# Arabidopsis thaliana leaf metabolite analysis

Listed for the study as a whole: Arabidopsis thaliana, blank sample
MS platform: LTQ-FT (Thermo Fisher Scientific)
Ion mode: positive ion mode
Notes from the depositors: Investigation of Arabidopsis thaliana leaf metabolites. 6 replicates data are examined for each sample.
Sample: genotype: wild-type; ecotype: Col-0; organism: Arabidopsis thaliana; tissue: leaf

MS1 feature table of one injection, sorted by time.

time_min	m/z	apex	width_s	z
3.47	811.383	5.3e3	7	-
3.48	570.326	2.1e4	34	-
3.48	311.001	1.3e4	5	-
3.50	1120.670	1.1e4	15	-
3.60	267.951	2.6e4	21	-
3.60	609.313	6.5e3	11	-
3.60	222.948	6.4e3	9	-
3.61	311.995	3.1e4	49	-
3.61	224.945	6.3e3	9	-
3.62	553.931	1.7e4	19	-
3.62	269.948	9.2e3	11	-
3.64	810.889	2.4e4	37	-
3.66	1361.259	1.0e4	6	-
3.67	235.180	9.6e3	11	-
3.69	309.004	1.2e4	34	-
3.75	311.001	1.2e4	21	-
3.79	311.997	4.2e3	5	-
3.81	267.951	2.5e4	10	-
3.81	1120.669	1.1e4	7	2
3.84	680.349	8.5e3	9	-
3.86	235.181	8.7e3	6	-
3.91	818.412	3.1e4	41	-
3.91	1102.648	2.0e4	13	1
3.91	280.006	9.6e3	9	-
3.91	309.993	8.1e3	9	-
3.92	1141.657	2.7e4	15	-
3.92	1185.651	1.7e4	5	1
3.92	1139.595	9.8e3	16	-
3.92	1123.624	9.4e3	5	-
3.92	612.291	6.9e3	7	-
3.92	816.985	6.2e3	10	-
3.95	810.364	8.2e3	17	-
3.96	819.416	1.0e4	8	-
3.96	647.236	8.6e3	11	-
4.05	570.827	1.1e4	24	-
4.06	1118.722	1.2e4	14	-
4.10	265.954	2.7e4	15	-
4.11	267.951	2.3e4	13	-
4.12	553.605	8.3e3	6	-
4.16	269.948	1.1e4	10	-
